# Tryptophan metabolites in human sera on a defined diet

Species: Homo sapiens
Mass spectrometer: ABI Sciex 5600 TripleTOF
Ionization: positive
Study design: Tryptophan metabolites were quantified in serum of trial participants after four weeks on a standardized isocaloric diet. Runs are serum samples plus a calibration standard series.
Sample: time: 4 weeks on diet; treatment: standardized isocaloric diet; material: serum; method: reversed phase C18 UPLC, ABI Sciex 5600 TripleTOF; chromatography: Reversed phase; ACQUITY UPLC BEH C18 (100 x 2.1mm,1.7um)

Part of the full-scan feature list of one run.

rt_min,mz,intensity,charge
3.30,81.023,6.2e1,-
3.30,101.949,6.1e1,-
3.30,125.975,5.4e1,-
3.30,135.056,5.3e1,-
3.34,341.133,6.9e2,-
3.34,392.331,5.1e2,-
3.34,143.972,4.5e2,-
3.34,155.098,4.2e2,-
3.34,127.050,3.5e2,-
3.34,110.069,3.4e2,-
3.34,216.160,2.9e2,-
3.34,156.117,2.8e2,-
3.34,86.066,2.7e2,-
3.34,123.065,2.6e2,-
3.34,215.198,2.1e2,-
3.34,220.205,1.9e2,-
3.34,128.981,1.8e2,-
3.34,83.055,1.8e2,-
3.34,288.934,1.7e2,-
3.34,109.111,1.5e2,-
3.34,93.077,1.3e2,-
3.34,147.127,1.2e2,-
3.34,139.052,1.1e2,-
3.34,87.949,9.1e1,-
3.34,160.975,8.2e1,-
3.38,210.946,5.9e2,-
3.38,177.966,3.7e2,-
3.38,114.981,3.1e2,-
3.38,236.968,2.5e2,-
3.38,212.996,1.8e2,-
3.38,232.205,1.8e2,-
3.38,211.166,1.6e2,-
3.38,234.116,1.5e2,-
3.38,202.128,1.3e2,-
3.38,116.985,1.1e2,-
3.38,124.050,8.5e1,-
3.38,255.259,8.5e1,-
3.38,131.941,7.8e1,-
3.38,179.126,5.1e1,-
3.38,170.133,5.0e1,-
3.41,158.133,3.5e2,-
3.41,101.067,2.5e2,-
3.41,141.082,1.1e2,-
3.41,186.131,1.0e2,-
3.41,74.065,9.5e1,-
3.41,268.995,8.3e1,-
3.41,230.970,7.9e1,-
3.41,238.969,7.8e1,-
3.41,167.123,6.8e1,-
3.41,102.063,5.1e1,-
3.41,88.082,4.7e1,-
3.45,136.934,3.1e2,-
3.45,128.078,2.1e2,-
3.45,465.496,2.1e2,-
3.45,369.392,2.0e2,-
3.45,145.968,1.8e2,-
3.45,383.338,1.6e2,-
3.45,171.163,1.2e2,-
3.45,158.169,8.9e1,-
3.45,144.079,8.5e1,-
3.45,201.975,7.7e1,-
3.45,153.066,6.7e1,-
3.45,356.111,5.1e1,-
3.53,165.071,3.6e2,-
3.57,201.143,1.0e2,-
3.57,157.099,6.3e1,-
3.57,82.019,5.0e1,-
3.61,146.072,2.4e2,-
3.61,205.108,1.9e2,-
3.61,185.004,1.4e2,-
3.61,229.170,1.4e2,-
3.61,129.982,9.3e1,-
3.61,121.111,7.9e1,-
3.61,109.085,7.8e1,-
3.61,243.912,6.6e1,-
3.64,128.082,5.5e2,-
3.64,155.017,5.4e2,-
3.64,146.095,3.8e2,-
3.64,335.162,1.5e2,-
3.64,200.095,1.0e2,-
3.64,293.883,5.9e1,-
3.64,161.028,4.8e1,-
3.64,130.019,4.4e1,-
3.64,91.511,3.9e1,-
3.68,117.969,2.3e2,-
3.68,73.950,1.4e2,-
3.72,261.160,6.3e2,-
3.72,166.101,3.9e2,-
3.72,203.165,5.8e1,-
3.72,87.051,3.6e1,-
3.72,142.136,3.6e1,-
3.76,239.175,4.4e2,-
3.76,182.099,4.4e2,-
3.76,210.097,3.4e2,-
3.76,132.114,2.9e2,-
3.76,210.135,1.8e2,-
3.76,284.237,1.8e2,-
3.76,119.060,1.2e2,-
3.76,152.084,1.1e2,-
3.76,147.057,9.9e1,-
3.76,219.132,6.0e1,-
3.76,167.124,5.3e1,-
3.76,188.109,5.2e1,-
3.76,133.041,5.1e1,-
3.76,274.123,4.3e1,-
3.80,114.101,7.7e2,-
3.80,121.075,2.1e2,-
3.80,133.115,1.2e2,-
3.80,270.918,1.1e2,-
3.80,225.140,7.9e1,-
3.80,194.099,7.8e1,-
3.80,168.117,7.8e1,-
3.80,140.001,7.4e1,-
3.80,150.141,7.1e1,-
3.80,123.127,4.9e1,-
3.84,239.115,7.6e2,-
3.84,213.135,6.9e2,-
3.84,181.104,5.2e2,-
3.84,195.121,4.5e2,1
3.84,177.109,2.5e2,-
3.84,153.106,1.8e2,-
3.84,204.144,1.7e2,-
3.84,465.501,1.5e2,-
3.84,355.111,1.4e2,-
3.84,125.107,1.1e2,-
3.84,327.115,9.1e1,-
3.84,175.133,9.0e1,-
3.84,234.006,8.7e1,-
3.84,279.189,8.1e1,-
3.84,309.875,7.8e1,-
3.84,165.107,7.5e1,-
3.84,113.069,6.8e1,-
3.84,367.343,6.7e1,-
3.84,140.083,6.3e1,-
3.84,256.290,5.5e1,-
3.84,211.945,5.3e1,-
3.84,119.967,5.2e1,-
3.84,175.056,4.7e1,-
3.84,83.055,4.6e1,-
3.84,190.127,4.4e1,-
3.87,225.981,6.1e1,-
3.91,180.120,8.5e1,-
3.95,351.342,9.3e1,-
3.95,179.099,7.2e1,-
3.99,212.903,4.8e1,-
3.99,255.262,3.9e1,-
4.03,114.101,7.7e2,1
4.03,263.168,6.1e2,-
4.03,124.052,8.3e1,-
4.03,132.075,7.2e1,-
4.03,146.945,7.0e1,-
4.03,152.082,6.4e1,-
4.03,115.097,6.2e1,-
4.03,163.125,5.7e1,-
4.03,88.082,5.1e1,-
4.03,147.094,4.8e1,-
4.03,150.039,4.2e1,-
4.07,118.096,7.4e2,-
4.07,72.085,3.8e2,-
4.07,170.134,3.4e2,-
4.07,142.099,2.1e2,-
4.07,358.241,9.2e1,-
4.07,161.113,7.9e1,-
4.07,227.965,6.1e1,-
4.07,111.125,5.2e1,-
4.07,74.942,3.6e1,-
4.07,122.091,3.5e1,-
4.10,141.104,6.5e2,-
4.10,95.093,5.9e2,-
4.10,105.078,3.5e2,-
4.10,138.068,1.8e2,-
4.10,203.125,1.7e2,-
4.10,133.077,1.5e2,-
4.10,126.982,1.2e2,-
4.10,161.986,1.1e2,-
4.10,125.997,9.2e1,-
4.10,79.060,8.7e1,-
4.10,230.128,4.7e1,-
4.10,270.310,4.2e1,-
4.10,81.942,2.8e1,-
4.14,137.074,2.3e2,-
4.14,144.078,1.5e2,-
4.14,109.074,1.4e2,-
4.14,81.075,1.3e2,-
4.14,70.070,4.7e1,-
4.14,85.034,4.3e1,-
4.18,97.974,3.3e2,-
4.18,94.973,1.6e2,-
4.18,221.178,1.5e2,-
4.18,132.077,1.4e2,-
4.18,258.917,1.3e2,-
4.18,140.000,1.3e2,-
4.18,135.056,1.3e2,-
4.18,140.084,1.2e2,-
4.18,171.165,1.2e2,-
4.18,202.128,1.2e2,-
4.22,77.044,4.3e1,-
4.22,84.087,4.1e1,-
4.26,118.946,1.6e2,-
4.26,221.140,1.4e2,-
4.26,94.071,1.3e2,-
4.26,139.050,1.2e2,-
4.26,215.113,9.2e1,-
4.26,99.957,5.8e1,-
4.26,117.066,3.6e1,-
4.30,145.943,5.5e2,-
4.30,153.106,3.1e2,-
4.30,258.126,1.2e2,-
4.30,101.067,6.6e1,-
4.30,132.975,3.3e1,-
4.33,111.090,7.5e2,-
4.33,89.946,7.4e2,-
4.33,99.977,3.5e2,-
4.33,157.981,3.2e2,-
4.33,100.964,3.1e2,-
4.33,341.128,2.9e2,-
4.33,199.125,2.8e2,-
4.33,121.076,2.7e2,-
4.33,236.965,2.7e2,-
4.33,126.971,2.6e2,-
4.33,279.124,2.4e2,-
4.33,202.972,2.1e2,-
4.33,167.935,2.1e2,-
4.33,190.127,1.9e2,-
4.33,93.077,1.8e2,-
4.33,113.117,1.8e2,-
4.33,179.090,1.6e2,-
4.33,144.970,1.5e2,-
4.33,182.101,1.5e2,-
4.33,124.049,1.4e2,-
4.33,141.082,1.3e2,-
4.33,100.941,1.3e2,-
4.33,104.079,1.3e2,-
4.33,185.001,1.2e2,-
4.33,235.194,1.2e2,-
4.33,135.092,1.2e2,-
4.33,104.017,1.1e2,-
4.33,98.068,1.1e2,-
4.33,152.085,1.1e2,-
4.33,184.115,1.1e2,-
4.33,110.017,1.1e2,-
4.33,154.101,1.0e2,-
4.33,225.281,9.2e1,-
4.33,213.944,9.0e1,-
4.33,121.112,8.6e1,-
4.33,141.008,8.0e1,-
4.33,131.130,5.8e1,-
4.37,353.355,2.6e2,-
4.37,84.003,1.0e2,-
4.37,111.973,7.0e1,-
4.37,82.019,5.6e1,-
4.37,137.999,4.7e1,-
4.41,465.497,2.1e2,-
4.41,143.095,1.8e2,-
4.41,130.098,1.8e2,-
4.41,160.977,1.8e2,-
4.41,139.019,1.7e2,-
4.41,107.058,1.6e2,-
4.41,161.029,1.3e2,-
4.41,153.068,1.1e2,-
4.41,151.126,1.1e2,-
4.41,101.972,1.1e2,-
4.41,102.021,9.9e1,-
4.41,103.966,8.7e1,-
4.41,133.113,5.7e1,-
4.41,125.977,5.5e1,-
4.45,172.994,1.3e2,-
4.45,56.052,8.4e1,-
4.45,191.955,8.1e1,-
4.45,70.996,6.8e1,-
4.45,81.022,5.1e1,-
4.45,132.015,5.0e1,-
4.45,187.976,4.5e1,-
4.49,158.018,1.1e2,-
4.49,209.139,1.1e2,-
4.53,125.107,5.0e2,-
4.53,126.976,2.2e2,-
4.53,175.057,3.8e1,-
4.56,191.123,8.0e1,-
4.56,149.073,5.9e1,-
4.56,245.921,4.1e1,-
4.60,180.117,3.6e2,-
4.60,197.933,6.2e1,-
4.60,177.074,4.4e1,-
4.64,352.351,6.3e2,-
4.64,195.933,5.5e2,-
4.64,172.112,3.4e2,-
4.64,391.329,2.8e2,-
4.64,279.121,2.3e2,-
4.64,140.999,1.9e2,-
4.64,115.083,1.8e2,-
4.64,369.394,1.4e2,-
4.64,225.280,1.4e2,-
4.64,125.069,1.4e2,-
4.64,281.078,1.3e2,-
4.64,182.979,1.2e2,-
4.64,223.086,8.2e1,-
4.64,198.129,7.6e1,-
4.64,68.998,7.5e1,-
4.64,83.055,7.0e1,-
4.64,113.043,7.0e1,-
4.64,373.143,6.9e1,-
4.64,157.097,6.2e1,-
4.68,153.105,7.6e2,-
4.68,186.076,7.5e2,1
4.68,213.133,7.5e2,-
4.68,116.117,7.2e2,-
4.68,195.120,6.7e2,1
4.68,177.108,4.9e2,-
4.68,107.094,1.7e2,-
4.68,97.072,1.3e2,-
4.68,261.157,8.5e1,-
4.68,75.049,7.3e1,-
4.68,74.065,7.1e1,-
4.68,79.060,6.5e1,-
4.68,85.001,4.8e1,-
4.68,235.120,4.5e1,-
4.68,102.063,4.4e1,-
4.68,150.141,4.4e1,-
4.68,56.015,4.2e1,-
4.72,445.304,6.0e2,-
4.72,113.972,4.6e2,-
4.72,175.135,3.6e2,-
4.72,157.980,2.6e2,-
4.72,249.214,2.2e2,-
4.72,120.054,2.1e2,-
4.72,275.918,2.0e2,-
4.72,153.141,1.9e2,-
4.72,122.974,1.7e2,-
4.72,155.095,1.5e2,-
4.72,258.913,1.5e2,-
4.72,188.087,1.1e2,-
4.72,179.124,1.1e2,-
4.72,270.310,1.1e2,-
4.72,174.127,9.0e1,-
4.72,146.947,7.8e1,-
4.72,163.955,7.0e1,-
4.72,167.086,6.6e1,-
4.76,331.246,1.7e2,-
4.76,234.113,1.5e2,-
4.76,85.033,6.3e1,-
4.76,123.127,4.5e1,-
4.79,105.042,6.0e2,-
4.79,141.104,3.0e2,-
4.79,212.112,2.6e2,-
4.79,225.282,1.9e2,-
4.79,313.179,1.8e2,-
4.79,371.358,1.6e2,-
4.79,384.348,9.5e1,-
4.79,351.344,9.5e1,-
4.79,305.190,9.4e1,-
4.79,229.171,8.0e1,-
4.83,245.162,4.1e2,-
4.83,225.983,9.8e1,-
4.83,168.082,6.5e1,-
4.83,115.949,6.4e1,-
4.87,353.361,1.4e2,-
4.87,234.006,9.5e1,-
4.87,223.178,9.0e1,-
4.87,358.238,8.4e1,-
4.87,271.292,7.5e1,-
4.87,230.128,6.4e1,-
4.87,125.997,6.0e1,-
4.91,130.061,5.8e2,-
4.91,267.153,1.7e2,-
4.91,279.126,1.5e2,-
4.91,217.883,1.1e2,-
4.91,198.134,7.5e1,-
4.91,185.111,6.7e1,-
4.91,342.136,6.5e1,-
4.99,169.102,6.3e2,-
4.99,151.089,3.7e2,-
4.99,123.092,3.1e2,-
4.99,197.101,1.3e2,-
4.99,197.141,1.2e2,-
4.99,181.104,1.0e2,-
4.99,207.158,4.9e1,-
5.02,185.137,1.2e2,-
5.06,115.973,3.8e2,-
5.06,190.952,2.6e2,-
5.06,130.098,1.4e2,-
5.06,235.117,1.4e2,-
5.06,172.115,1.2e2,-
5.06,268.134,1.2e2,-
5.06,101.948,8.5e1,-
5.06,116.081,8.0e1,-
5.06,102.962,6.2e1,-
5.10,259.193,5.0e2,-
5.10,146.076,4.1e2,-
5.10,111.053,1.8e2,-
5.10,101.068,1.8e2,-
5.10,129.066,1.7e2,-
5.10,90.513,1.2e2,-
5.10,229.167,9.2e1,-
5.10,185.004,7.3e1,-
5.10,143.096,6.7e1,-
5.10,154.980,5.8e1,-
5.10,108.970,5.2e1,-
5.10,121.075,4.7e1,-
5.10,165.076,4.4e1,-
